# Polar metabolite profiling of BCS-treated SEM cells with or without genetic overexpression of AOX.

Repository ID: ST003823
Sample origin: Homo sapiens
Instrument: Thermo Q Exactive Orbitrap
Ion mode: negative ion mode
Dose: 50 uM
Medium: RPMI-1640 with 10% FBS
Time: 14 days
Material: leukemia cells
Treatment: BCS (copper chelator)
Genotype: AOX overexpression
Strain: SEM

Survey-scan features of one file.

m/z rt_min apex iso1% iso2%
117.056 7.05 7.4e4 - -
132.982 7.05 7.1e4 - -
187.073 7.05 6.9e4 - -
133.014 7.05 5.9e4 - -
217.083 7.05 5.4e4 - -
386.973 7.07 4.7e5 20 10
378.988 7.07 3.5e5 - -
365.946 7.07 8.5e4 - -
231.051 7.07 7.3e4 - -
402.946 7.07 6.9e4 - -
359.002 7.07 5.2e4 - -
752.976 7.07 1.1e6 39 25
730.992 7.07 1.1e6 40 20
101.024 7.07 6.5e5 - -
291.008 7.07 3.6e5 - -
122.007 7.07 3.2e5 - -
171.066 7.07 2.9e5 - -
557.020 7.07 2.8e5 - -
91.249 7.07 2.4e5 - -
555.003 7.07 2.3e5 21 -
744.988 7.07 2.3e5 - -
142.014 7.07 2.1e5 - -
389.013 7.07 2.1e5 - -
768.948 7.07 1.8e5 - -
167.000 7.07 1.8e5 - -
368.982 7.07 1.8e5 - -
108.003 7.07 1.3e5 - -
140.986 7.07 1.1e5 - -
74.025 7.07 1.0e5 - -
651.092 7.07 9.9e4 - -
143.035 7.07 9.4e4 - -
775.961 7.07 9.1e4 - -
241.108 7.07 6.8e4 - -
234.158 7.07 6.6e4 - -
442.968 7.07 6.3e4 - -
595.976 7.09 1.7e5 25 -
333.046 7.09 1.6e5 - -
244.007 7.09 5.7e4 - -
583.016 7.09 5.1e4 - -
660.993 7.09 5.0e4 - -
120.999 7.10 9.1e5 7 -
119.035 7.10 7.7e5 - -
593.959 7.10 7.0e5 30 -
565.005 7.10 5.7e5 22 10
203.020 7.10 2.7e5 - -
189.041 7.10 2.4e5 - -
372.971 7.10 2.4e5 - -
381.970 7.10 2.3e5 - -
116.035 7.10 2.3e5 - -
774.959 7.10 2.1e5 - -
249.062 7.10 2.0e5 - -
187.025 7.10 1.9e5 - -
564.009 7.10 1.8e5 - -
363.039 7.10 1.7e5 - -
153.992 7.10 1.7e5 - -
319.048 7.10 1.7e5 - -
390.049 7.10 1.7e5 - -
288.975 7.10 1.7e5 - -
153.993 7.10 1.5e5 - -
280.069 7.10 1.4e5 - -
275.041 7.10 1.3e5 - -
241.035 7.10 1.1e5 - -
201.981 7.10 1.1e5 - -
533.984 7.10 1.0e5 - -
351.960 7.10 9.4e4 - -
150.017 7.10 9.4e4 - -
200.986 7.10 9.0e4 - -
468.964 7.10 8.8e4 - -
141.092 7.10 7.9e4 - -
112.999 7.10 7.7e4 - -
291.035 7.10 7.3e4 - -
324.065 7.10 7.0e4 - -
571.016 7.10 6.4e4 - -
276.999 7.10 6.4e4 - -
113.036 7.10 6.4e4 - -
557.985 7.10 6.3e4 - -
289.056 7.10 6.0e4 - -
580.004 7.10 6.0e4 - -
558.022 7.10 5.6e4 - -
350.993 7.10 5.6e4 - -
344.042 7.10 5.3e4 - -
292.011 7.12 2.1e5 - -
318.932 7.12 1.8e5 - -
423.060 7.12 9.3e4 - -
126.905 7.12 8.5e5 - -
150.002 7.12 6.7e5 - -
518.962 7.12 4.9e5 - -
197.030 7.12 4.1e5 - -
172.025 7.12 2.2e5 - -
579.001 7.12 1.8e5 - -
334.990 7.12 1.5e5 - -
163.061 7.12 1.4e5 - -
125.002 7.12 1.1e5 - -
242.024 7.12 9.3e4 - -
277.057 7.12 7.1e4 - -
520.961 7.12 6.9e4 - -
154.996 7.12 5.9e4 - -
336.988 7.12 5.8e4 - -
201.077 7.12 5.7e4 - -
144.067 7.12 5.7e4 - -
252.486 7.14 5.2e4 - -
389.053 7.14 5.2e4 - -
241.020 7.15 7.4e5 - -
409.043 7.15 5.7e5 - -
122.025 7.15 2.5e5 - -
232.006 7.15 1.4e5 - -
240.013 7.15 1.2e5 - -
502.980 7.15 1.0e5 - -
373.022 7.15 1.0e5 - -
519.966 7.15 9.7e4 - -
406.993 7.15 9.3e4 - -
197.046 7.15 8.8e4 - -
125.995 7.15 7.4e4 - -
215.838 7.15 6.8e4 - -
296.476 7.17 9.2e4 - -
389.819 7.17 5.8e4 - -
152.996 7.17 1.1e6 - -
114.056 7.17 7.3e5 - -
294.993 7.17 3.7e5 - -
115.004 7.17 3.5e5 - -
151.026 7.17 2.8e5 - -
136.040 7.17 2.7e5 - -
274.481 7.17 1.5e5 - -
425.003 7.17 1.4e5 - -
217.016 7.17 1.1e5 - -
387.821 7.17 1.1e5 - -
219.015 7.17 1.1e5 - -
407.028 7.17 7.4e4 - -
422.004 7.17 7.1e4 - -
316.739 7.17 7.0e4 - -
345.024 7.17 6.6e4 - -
405.048 7.17 5.9e4 - -
495.007 7.17 5.4e4 - -
278.013 7.17 5.3e4 - -
405.028 7.19 4.1e5 - -
421.002 7.19 5.2e4 - -
85.029 7.20 1.2e6 - -
143.108 7.20 9.3e5 - -
334.022 7.20 7.7e5 - -
138.986 7.20 5.7e5 - -
169.016 7.20 3.3e5 - -
170.008 7.20 2.4e5 - -
408.047 7.20 1.8e5 - -
98.025 7.20 1.7e5 - -
410.047 7.20 9.1e4 - -
172.958 7.20 9.0e4 - -
334.995 7.20 6.7e4 - -
277.994 7.20 5.7e4 - -
402.107 7.20 5.6e4 - -
586.993 7.22 6.4e5 29 -
426.937 7.22 4.6e5 - -
260.992 7.22 3.5e5 - -
362.993 7.22 3.4e5 18 -
275.979 7.22 2.2e5 - -
276.987 7.22 1.7e5 - -
273.976 7.22 1.5e5 - -
303.975 7.22 1.3e5 - -
398.958 7.22 1.1e5 - -
261.980 7.22 9.4e4 - -
608.975 7.22 9.0e4 - -
321.985 7.22 8.7e4 - -
319.987 7.22 5.3e4 - -
229.986 7.22 8.7e5 - -
138.002 7.22 6.0e5 - -
178.992 7.22 4.6e5 - -
790.942 7.22 4.0e5 - -
350.976 7.22 4.0e5 - -
122.991 7.22 2.4e5 - -
148.994 7.22 2.1e5 - -
110.991 7.22 1.7e5 - -
228.013 7.22 1.4e5 - -
416.947 7.22 1.3e5 - -
293.997 7.22 1.0e5 - -
131.071 7.22 9.6e4 - -
207.023 7.22 9.0e4 - -
164.989 7.22 7.7e4 - -
281.028 7.22 6.4e4 - -
183.988 7.22 6.3e4 - -
276.016 7.22 5.8e4 - -
213.150 7.22 5.7e4 - -
630.958 7.22 5.3e4 - -
343.029 7.24 1.2e5 - -
124.023 7.25 4.9e5 - -
245.039 7.25 3.7e5 - -
290.032 7.25 3.4e5 - -
187.098 7.25 2.7e5 - -
169.000 7.25 1.2e5 - -
291.024 7.25 9.8e4 - -
146.025 7.25 8.5e4 - -
507.035 7.25 7.3e4 - -
129.058 7.25 5.9e4 - -
322.980 7.25 5.1e4 - -
87.045 7.27 3.7e5 - -
239.060 7.27 2.2e5 - -
185.118 7.27 1.1e5 - -
525.045 7.27 9.1e4 32 -
355.001 7.27 8.2e4 - -
305.051 7.27 7.5e4 - -
547.028 7.27 6.3e4 - -
143.108 7.30 9.4e5 - -
